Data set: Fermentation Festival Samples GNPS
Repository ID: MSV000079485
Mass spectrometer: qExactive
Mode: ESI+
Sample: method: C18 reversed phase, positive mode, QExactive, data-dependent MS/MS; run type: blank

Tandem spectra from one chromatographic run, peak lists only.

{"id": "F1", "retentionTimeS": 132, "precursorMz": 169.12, "msms": [[107.086,100.00],[109.065,5.01],[109.101,20.80],[111.081,4.03],[116.966,9.70],[117.966,15.01],[123.080,4.25],[123.117,21.20],[133.101,9.63],[140.982,10.99],[141.055,4.31],[151.076,3.41],[151.112,36.60],[169.122,10.81]]}

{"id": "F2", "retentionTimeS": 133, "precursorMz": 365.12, "msms": [[114.037,18.02],[135.822,3.75],[141.815,3.96],[160.043,100.00],[178.086,34.74],[201.066,5.22],[205.097,59.28],[206.081,15.23],[233.092,21.55],[289.100,32.64],[305.094,7.58],[333.090,27.93],[347.101,5.85],[365.118,4.32]]}

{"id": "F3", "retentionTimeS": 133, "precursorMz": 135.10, "msms": [[105.070,11.74],[107.049,16.91],[107.086,100.00],[109.065,3.75],[119.060,3.34]]}

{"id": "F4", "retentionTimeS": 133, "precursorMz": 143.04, "msms": [[101.950,2.93],[102.013,13.06],[107.086,2.68],[113.964,2.00],[114.965,6.27],[116.966,2.55],[117.966,6.06],[118.963,2.72],[120.024,100.00],[125.096,10.97]]}

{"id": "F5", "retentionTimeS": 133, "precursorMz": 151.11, "msms": [[100.025,4.13],[105.070,16.63],[107.086,100.00],[109.065,27.83],[109.102,26.81],[110.009,5.71],[116.966,13.68],[117.966,22.07],[123.081,17.69],[123.117,3.92],[128.019,35.52],[133.101,20.03],[140.982,7.00],[151.112,58.45]]}

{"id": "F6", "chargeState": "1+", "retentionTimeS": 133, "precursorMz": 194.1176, "msms": [[107.050,1.89],[108.081,1.61],[116.966,1.91],[118.955,2.81],[119.962,1.51],[135.044,39.65],[135.104,4.58],[136.112,30.76],[138.916,1.37],[141.970,21.34],[142.978,11.76],[156.957,5.59],[170.973,46.02],[194.117,100.00]]}

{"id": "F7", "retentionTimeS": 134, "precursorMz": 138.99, "msms": [[114.971,3.21],[115.970,100.00],[121.028,8.60],[121.101,4.27]]}

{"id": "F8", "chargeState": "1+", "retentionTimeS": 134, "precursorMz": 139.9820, "msms": [[116.966,100.00],[139.982,83.45]]}

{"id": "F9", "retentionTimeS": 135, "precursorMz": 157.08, "msms": [[111.081,10.38],[111.117,4.67],[115.964,6.04],[121.101,6.24],[126.955,4.56],[129.069,3.86],[133.949,4.99],[139.075,2.72],[139.112,14.38],[157.083,100.00]]}

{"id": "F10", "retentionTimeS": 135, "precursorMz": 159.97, "msms": [[107.049,2.01],[113.964,24.80],[114.037,100.00],[131.974,5.61],[141.959,2.88],[142.032,3.75]]}

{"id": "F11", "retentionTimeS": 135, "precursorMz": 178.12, "msms": [[118.065,62.99],[119.049,34.91],[121.065,1.55],[136.931,2.96],[150.026,2.65],[151.200,1.81],[154.941,11.83],[154.969,3.45],[172.953,15.12],[178.122,100.00]]}

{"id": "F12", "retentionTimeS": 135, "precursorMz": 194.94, "msms": [[107.086,2.59],[109.959,2.42],[133.086,2.32],[136.047,4.31],[137.115,3.75],[163.075,4.45],[167.070,3.61],[176.933,7.95],[177.164,11.43],[194.943,100.00]]}
